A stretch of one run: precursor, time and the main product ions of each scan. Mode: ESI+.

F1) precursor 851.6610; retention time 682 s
172.1628 11
173.0371 9
231.0840 9
301.1536 10
387.2481 9
391.2826 9
429.1127 8
503.0264 9
509.0396 9
783.3072 10
847.6111 13
847.6439 11
849.5074 10
851.6611 100

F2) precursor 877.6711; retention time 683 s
226.9462 10
239.9650 12
338.8619 14
343.1686 12
349.1162 17
538.0386 11
577.5048 12
579.0217 9
678.9787 9
707.5263 9
711.5118 11
794.9965 9
849.6399 9
877.6792 100

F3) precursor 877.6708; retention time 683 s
226.9536 9
241.1577 7
254.2137 7
300.9990 7
345.2231 9
494.8808 7
501.2155 6
544.0537 7
571.5866 7
745.0644 7
762.6245 7
841.1422 8
857.5469 6
877.6791 100

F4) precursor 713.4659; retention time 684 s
226.9457 63
245.0906 59
305.9966 56
363.2521 81
407.0155 54
438.9782 59
441.3297 79
442.9420 75
461.2091 87
575.0775 63
632.0206 100
634.9563 71
710.2559 58
711.4289 87

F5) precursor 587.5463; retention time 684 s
113.9594 7
156.9852 6
216.9174 7
226.9491 10
233.0300 6
288.8926 6
361.1662 7
382.2388 6
501.0107 6
516.9207 11
517.1044 10
585.2786 7
585.5323 7
587.5436 100

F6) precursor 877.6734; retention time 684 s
162.9722 9
217.1094 7
226.9466 9
317.2205 8
338.9713 13
404.9032 8
535.2709 11
653.0295 8
685.9865 7
793.3466 11
793.6440 10
849.6047 7
875.8994 8
877.6790 100

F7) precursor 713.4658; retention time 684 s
158.9622 12
176.9962 13
219.1727 9
226.9121 12
226.9481 8
229.0152 11
366.9240 9
390.1863 10
421.1569 8
506.9651 9
533.2852 12
580.2116 9
648.5821 12
713.4689 100

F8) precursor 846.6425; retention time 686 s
262.0792 9
357.0097 10
436.2184 9
478.3270 9
575.3054 11
592.9251 8
604.4618 11
605.4079 8
622.4010 15
640.9992 11
714.5100 10
827.0184 11
843.5544 18
846.6383 100

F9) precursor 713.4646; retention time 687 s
176.0639 8
265.9660 8
341.0098 11
366.0528 8
376.2681 8
393.0379 8
457.0637 11
489.3924 9
505.3237 8
559.5063 9
559.9765 7
588.5222 8
646.4509 9
713.4714 100

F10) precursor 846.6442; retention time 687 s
121.1025 16
185.0510 12
198.1067 13
207.0632 11
271.8499 15
364.2089 15
513.2690 27
528.9490 13
605.4668 13
641.0305 11
843.5572 16
844.5415 22
844.5762 16
846.6329 100

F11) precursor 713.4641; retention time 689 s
158.9613 14
176.9898 13
231.0251 13
233.0765 13
254.9812 12
277.9262 11
298.0335 12
361.1250 10
518.9357 12
551.9406 14
566.7760 13
648.0054 11
711.4487 19
713.4679 100

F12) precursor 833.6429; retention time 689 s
173.0819 36
200.0936 14
203.0635 14
216.9207 14
226.9490 14
229.1145 15
261.0688 14
335.1312 17
337.0235 15
512.1770 15
551.3348 16
698.0118 16
831.5825 25
833.6392 100

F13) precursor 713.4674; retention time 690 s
106.9633 8
115.9646 8
149.1074 6
150.1031 6
167.9900 5
273.1100 11
283.0198 5
284.9561 5
512.2997 7
588.5586 5
617.4212 6
644.4930 5
655.1341 5
713.4619 100

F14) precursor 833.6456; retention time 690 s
149.0924 6
226.9525 10
309.2725 6
351.1733 8
444.8896 6
587.5437 6
587.5704 6
700.9973 8
745.0745 6
747.2490 7
793.5543 7
831.5894 16
831.7382 7
833.6545 100

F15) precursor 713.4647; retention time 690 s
151.0820 6
158.9587 8
191.0217 7
203.1712 7
219.1783 6
245.1136 6
251.0722 6
337.2758 6
427.0375 8
481.0108 8
544.4025 7
587.5523 8
711.4435 6
713.4661 100

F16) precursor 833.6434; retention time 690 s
135.0376 10
188.0275 6
221.9431 6
230.9805 8
273.0757 7
661.0300 7
684.0649 8
685.4269 8
697.3780 8
750.6292 7
769.0039 7
816.0386 7
831.5817 18
833.6445 100

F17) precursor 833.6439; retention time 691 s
135.0249 13
234.9565 12
326.9433 11
349.0596 10
529.9625 12
572.9969 10
595.2426 13
667.3408 14
677.6691 10
788.9714 11
830.0209 12
830.4469 13
831.6048 42
833.6415 100

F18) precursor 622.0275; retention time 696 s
333.9486 2
393.9846 2
395.9816 2
411.9832 2
415.9780 3
455.9882 3
457.9998 3
478.0144 3
540.0100 14
541.0006 3
558.0247 5
598.4255 2
619.3604 4
622.0276 100

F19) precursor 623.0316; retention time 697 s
221.9172 13
286.9956 13
331.9671 18
393.9713 30
400.1266 14
411.9790 22
413.9785 49
455.9905 15
457.9821 19
475.9995 45
477.9822 27
540.0040 90
558.0120 41
623.0335 100

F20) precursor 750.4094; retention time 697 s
709.3804 100
710.3098 3
710.3865 45
711.3854 48
712.3922 15
713.3900 4

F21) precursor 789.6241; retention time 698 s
101.0670 80
117.9458 90
163.0749 100
208.9518 49
217.0739 58
309.2764 55
455.9459 57
538.9682 65
552.9670 58
585.0145 48
709.3179 85
709.3706 64
711.4362 57
785.5193 78

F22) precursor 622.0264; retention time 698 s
204.9729 4
274.9307 4
291.9373 2
331.9477 2
393.9663 3
413.9754 2
415.9754 2
455.9857 2
475.9973 3
477.9910 4
540.0052 16
541.0096 3
558.0202 3
622.0280 100

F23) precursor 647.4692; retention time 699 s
119.9528 47
133.9732 53
158.9634 69
259.0813 54
303.0114 56
318.1963 63
377.0060 52
441.2916 100
511.1678 45
512.1614 78
565.9361 51
576.4656 57
579.0153 72
624.9537 56

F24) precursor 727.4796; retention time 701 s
158.9601 13
160.9650 14
424.9980 10
482.2969 11
521.2975 9
556.1393 10
667.4113 9
685.4451 11
686.4406 27
686.7590 9
705.4648 10
725.4441 9
725.5029 18
727.4816 100

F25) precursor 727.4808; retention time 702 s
101.0735 16
182.9804 12
495.1147 12
583.2802 12
685.4280 24
686.4413 15
705.7844 14
724.7302 11
724.8601 14
725.1792 17
725.4708 18
725.5056 17
725.8133 11
727.4875 100

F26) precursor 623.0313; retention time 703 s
186.9617 35
214.9885 16
292.9214 18
310.0114 16
373.9658 19
393.9669 37
413.9861 18
455.9777 27
475.9825 30
477.9885 31
540.0114 97
541.0106 30
558.0224 65
623.0366 100

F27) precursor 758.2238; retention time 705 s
147.0644 36
149.0477 22
221.0786 26
239.0941 31
281.0510 61
285.0094 27
299.0599 100
300.0629 30
301.0632 21
341.0164 34
344.9737 23
359.0290 35
415.0335 24
503.1171 20

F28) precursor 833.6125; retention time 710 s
145.0592 16
211.0098 14
217.1057 14
233.9709 18
299.1422 13
323.0397 14
330.2519 15
389.3160 14
627.3528 15
704.4787 18
792.9992 14
830.0673 19
831.5695 14
833.6129 100

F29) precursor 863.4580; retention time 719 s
293.1114 10
317.2055 13
340.2207 12
458.9486 8
463.0469 8
475.1873 13
600.9785 8
618.0349 9
663.0011 12
673.4318 9
727.4789 100
728.4752 36
729.5090 14
823.0081 10

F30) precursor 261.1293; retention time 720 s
96.0777 8
147.1723 3
187.9998 8
201.0939 8
217.1159 7
244.1227 10
261.1289 100

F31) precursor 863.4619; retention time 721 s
226.9852 10
228.8921 9
360.9901 9
443.0322 8
504.0463 8
670.9877 9
692.5342 11
727.4802 100
728.3998 15
728.4860 49
729.4277 8
729.4957 19
774.3937 10
860.9206 12

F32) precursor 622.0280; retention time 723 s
125.9888 3
191.9565 3
248.9777 3
261.1288 3
269.9328 4
287.9452 4
331.9447 4
475.9917 5
477.9901 9
499.1062 3
540.0091 12
541.0062 5
619.5852 4
622.0283 100

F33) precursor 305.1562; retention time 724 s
139.9747 11
162.0017 12
222.0252 10
263.1168 11
303.1344 9
305.1531 100

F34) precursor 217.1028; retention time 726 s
117.9599 10
123.0756 14
133.0787 18
134.0715 15
136.0489 18
136.1096 12
154.9644 14
160.1154 11
177.1074 13
188.1152 14
190.1237 11
198.0913 10
215.1505 15
217.1024 100

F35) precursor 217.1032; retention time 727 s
106.0607 78
121.0727 100
135.0895 65
148.0864 61
160.0728 73
161.1005 47
175.1163 86
187.1053 92
188.1021 67
201.0847 74
201.1177 95
215.1371 84

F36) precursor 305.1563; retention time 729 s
151.0768 66
175.1033 65
248.0047 78
303.1340 89
303.1675 100

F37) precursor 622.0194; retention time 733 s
393.9596 18
393.9883 22
413.9677 22
415.9608 24
455.9773 24
475.9763 16
477.9767 43
478.0171 26
478.9907 16
539.9972 100
540.0337 79
541.0432 16
558.0057 24
558.0464 28

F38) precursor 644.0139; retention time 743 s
158.9847 34
250.8296 64
281.8652 100
292.0735 34
367.2402 40
377.8088 38
422.7298 68
426.6637 36
464.9298 37
471.9538 43
489.5783 35
516.6290 47
529.3768 38
573.0854 32

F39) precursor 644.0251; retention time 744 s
99.9645 75
178.9154 72
206.9115 73
250.8813 70
251.0268 56
298.8418 59
323.2234 90
337.9004 65
451.7220 58
457.7121 74
467.6605 100
471.7298 76
517.6973 93
528.8205 69

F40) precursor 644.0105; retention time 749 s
184.9651 14
186.9284 15
210.9155 16
232.9063 13
248.9144 14
264.8657 15
344.9013 18
463.1390 17
493.7649 16
556.7782 13
602.0211 42
621.9761 23
622.0579 17
644.0167 100

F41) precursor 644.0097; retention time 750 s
117.9950 11
226.8873 12
230.8976 10
318.7865 16
347.8348 8
450.7027 10
476.9941 9
480.8282 10
500.0049 11
563.7867 9
602.0140 11
622.0298 10
622.7687 12
644.0109 100

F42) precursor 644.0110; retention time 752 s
172.8651 10
214.9196 7
230.8848 16
246.8663 7
249.9063 6
266.9018 8
318.7956 16
349.8250 7
350.8107 7
358.8841 12
494.1235 7
542.7203 11
622.0369 10
644.0016 100

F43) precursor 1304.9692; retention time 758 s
247.8699 7
516.7755 6
683.9622 19
685.9500 11
701.9750 100
702.9595 12
703.0277 7
703.9669 37
706.0137 7
711.9457 28
712.9694 11
851.9595 7
1132.4689 6
1304.9845 33

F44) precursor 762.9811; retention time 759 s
508.1806 14
540.0067 14
564.0463 15
602.0290 37
603.0453 16
677.9698 100
678.9843 15
696.0078 38
719.9813 16
721.9075 25
721.9531 68
721.9796 68
739.9136 13
739.9637 25

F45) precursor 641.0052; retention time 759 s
230.8976 27
232.9410 32
246.8630 22
295.9092 33
299.0802 26
318.8720 20
455.9966 20
473.6931 20
474.8427 25
486.1991 20
514.6758 27
602.0155 100
612.6255 28
622.0536 39

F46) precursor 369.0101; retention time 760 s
162.0044 64
202.8785 89
213.8387 80
224.9139 60
227.9702 73
270.9770 90
278.8021 64
298.9962 83
299.8526 100
307.3183 71
321.2203 70
331.9541 62
337.8053 73
344.9222 71

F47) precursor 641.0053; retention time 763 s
244.1251 19
330.9654 18
363.8616 36
459.7772 35
516.3693 22
516.6023 22
547.0536 26
548.4304 21
548.9661 21
583.1066 24
600.1004 17
601.9886 57
602.0394 100
623.0429 19

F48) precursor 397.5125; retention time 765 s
113.9590 12
115.9570 100
116.9596 7
133.9666 36
157.9752 6
204.8892 6
286.9746 7
287.9686 14
298.9693 14
307.9765 7
316.9770 5
338.9807 15
348.9892 11
393.9677 6

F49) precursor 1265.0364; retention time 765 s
183.9993 5
336.8020 5
532.7176 5
610.5644 6
621.9773 7
622.0065 8
636.7996 8
644.0048 100
644.0643 14
645.0026 31
666.6708 7
867.9154 5
888.7150 6
957.3823 6

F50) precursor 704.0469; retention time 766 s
186.8670 8
247.8648 7
321.2617 10
376.8602 7
384.8146 11
445.1526 10
495.9897 7
540.0250 7
556.6517 8
602.0316 14
603.0394 8
622.0485 14
644.0043 100
645.0046 23

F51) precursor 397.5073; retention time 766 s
113.9620 59
115.9584 100
133.9673 66
144.9483 18
147.9435 17
188.9606 20
229.9169 17
233.1004 18
243.9370 21
277.9615 16
311.9391 45
331.9625 19
373.9528 17
395.9602 18

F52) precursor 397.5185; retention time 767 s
113.9638 20
115.9580 100
115.9847 11
116.9608 14
131.9783 11
133.9705 51
229.9087 13
306.9796 11
316.0071 11
317.9768 19
318.9828 17
326.9786 15
373.9655 14
393.9693 16

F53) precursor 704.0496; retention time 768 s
253.9669 12
324.8064 16
413.8435 17
480.7174 12
539.6445 22
582.0262 16
623.0294 12
643.9527 15
644.0198 100
645.0381 12
646.9984 11
653.3005 14
665.9907 12
693.6261 14

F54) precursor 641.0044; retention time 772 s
338.9823 23
371.9690 20
394.0362 21
425.6939 12
436.7903 23
471.0834 11
504.6920 15
506.9353 17
520.0222 11
525.1902 15
540.0176 16
601.9736 12
602.0303 100
603.0430 18

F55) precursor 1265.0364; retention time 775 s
514.2023 6
554.5560 7
557.7599 6
599.7985 9
620.6456 6
622.0301 18
644.0082 100
645.0079 11
646.0357 9
729.9342 8
730.9501 6
794.2214 16
797.1505 11
1057.7389 13

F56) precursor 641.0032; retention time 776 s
290.9779 8
378.8396 7
455.9866 12
482.7860 8
518.6586 8
519.0245 7
543.1650 7
561.0930 8
602.0248 100
603.0158 10
604.0364 8
622.0169 8
631.0061 9
640.9950 8

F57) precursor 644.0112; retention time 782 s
249.9829 11
290.9193 11
321.7784 11
331.9625 17
387.8574 11
393.9755 12
476.0869 13
541.8605 13
602.0165 56
603.0346 19
607.1069 13
624.0182 12
640.9772 11
644.0093 100

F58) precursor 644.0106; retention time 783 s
300.9773 13
351.9525 7
395.9651 7
476.0192 8
517.9910 7
519.0332 7
531.9645 9
562.0355 7
582.0238 8
582.0606 9
602.0252 45
603.0359 10
640.0141 6
644.0062 100

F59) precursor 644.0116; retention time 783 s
130.9313 36
138.9820 25
243.8675 15
270.9312 23
299.9824 24
396.9854 23
422.3469 18
518.0198 17
540.0123 30
542.0060 15
579.7237 31
582.0316 21
602.0182 100
641.0010 20

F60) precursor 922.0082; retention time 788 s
270.8654 16
388.7868 18
574.9450 11
583.6490 11
622.0408 17
623.0107 13
649.7136 12
711.9259 21
713.9202 13
726.3411 12
729.9510 12
732.5833 12
855.8696 11
922.0171 100

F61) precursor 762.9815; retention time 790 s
426.1868 17
540.0115 21
602.0240 43
622.0471 18
676.1054 23
677.9598 100
678.9432 25
695.9818 42
705.9852 17
719.9557 23
721.9356 76
722.9490 17
739.9514 40
739.9974 22

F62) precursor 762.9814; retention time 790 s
243.9330 12
444.8920 11
455.9830 11
540.0068 37
595.9794 12
602.0306 51
675.9475 11
677.9539 100
678.9686 13
695.9694 15
705.9966 13
721.9529 76
722.9410 19
739.9619 30

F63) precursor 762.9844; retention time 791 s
458.0034 22
540.0014 20
602.0392 55
622.0164 17
675.9803 19
677.9686 100
678.9482 20
679.9929 20
695.9790 56
721.9272 18
721.9831 69
722.9788 20
739.9838 23
740.0224 19

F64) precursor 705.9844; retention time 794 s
198.8991 15
214.9075 24
220.9321 14
316.8870 15
463.7644 24
469.1317 16
602.0199 69
622.0366 19
637.9950 15
644.0086 100
645.0049 27
659.9639 15
685.9401 18
688.6372 14

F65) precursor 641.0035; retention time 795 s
185.9525 10
296.1875 8
308.9840 13
321.0021 16
413.9817 9
474.8035 8
518.0170 9
538.0037 12
541.9926 8
601.9618 15
602.0248 100
603.0258 20
637.9807 12
640.9982 11

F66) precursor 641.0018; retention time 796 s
187.9590 15
309.8800 15
435.3442 11
504.6572 12
536.7283 15
557.9916 18
562.0234 11
576.0495 11
592.4619 18
594.7095 14
602.0186 100
603.0001 13
603.0317 14
641.0010 52

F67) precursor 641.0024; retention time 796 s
348.0463 15
370.8009 16
404.8509 7
432.8686 13
498.0001 13
510.7669 11
532.7932 10
539.9799 10
582.0225 15
583.0018 9
602.0210 100
603.0166 19
622.0329 8
641.0013 26

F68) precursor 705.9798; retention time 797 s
227.9237 8
316.9025 14
371.9045 9
471.1942 10
500.9804 10
551.7577 9
573.8928 9
582.0053 11
602.0155 32
619.9623 10
622.0220 9
644.0092 100
645.0140 21
685.9840 21

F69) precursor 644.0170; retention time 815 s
266.9128 12
309.9587 11
319.0239 11
373.9572 20
458.9578 8
518.0390 8
540.0446 8
582.0223 17
602.0309 29
602.0760 22
606.8181 8
638.0095 9
638.1365 9
644.0239 100

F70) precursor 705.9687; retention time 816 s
338.1215 7
385.8828 6
469.7804 7
525.6113 7
582.0339 9
584.0058 6
602.0343 13
603.9033 6
623.0341 8
641.5834 10
644.0130 100
645.0358 12
665.0448 7
695.9523 8

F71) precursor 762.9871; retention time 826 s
344.8240 13
459.0144 13
500.0080 12
602.0703 12
603.0613 14
622.0231 12
657.9529 16
677.9711 100
685.9850 17
695.9742 33
705.9911 30
721.9579 42
722.1486 13
722.9750 12

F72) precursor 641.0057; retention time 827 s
274.8976 12
384.7922 10
388.9703 7
431.1663 8
435.6987 17
498.6696 7
504.1363 9
538.0083 7
561.9354 6
582.0139 13
602.0285 100
603.0171 16
604.0146 14
640.9977 9

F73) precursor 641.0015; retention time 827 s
248.9775 9
288.7976 9
309.9893 7
310.9998 8
319.9853 13
329.0046 11
367.7541 8
467.0935 10
515.8400 9
538.0286 12
541.9919 7
602.0244 100
603.0356 17
641.0016 31

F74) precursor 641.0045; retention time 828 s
189.0529 12
437.1177 13
471.7622 12
483.0412 9
518.0371 13
526.8054 9
537.7309 15
582.0007 20
602.0211 100
602.1527 11
603.0361 12
604.0301 15
623.0250 10
641.0126 23

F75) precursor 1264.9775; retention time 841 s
173.0742 4
524.6495 5
536.9407 6
539.8884 5
545.4308 5
547.6442 4
598.6757 4
622.0032 10
629.6604 7
643.9872 100
644.9896 15
801.2568 4
960.4764 4
1125.5072 4

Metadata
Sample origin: Trachymyrmex septentrionalis fungus garden (with Leucoagaricus fungus)
Acquired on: maXis
Study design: Fungus gardens of the ant Trachymyrmex septentrionalis were collected from colonies at several sites and extracted with dichloromethane-methanol. The study is a survey of fungus garden chemistry by LC-MS/MS, with solvent blanks and standard mixes as controls.
Run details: material: fungus garden; latitude and longitude as deposited: 34.39 N, 79.00 W; health: healthy; extract: dichloromethane-methanol 2:1; method: UPLC C18 reversed phase, maXis Q-TOF, ESI positive; setting: North Carolina (colony collection site)
Title: Fungus-growing T. septentrionalis Gardens Extracts LC-MS/MS
Repository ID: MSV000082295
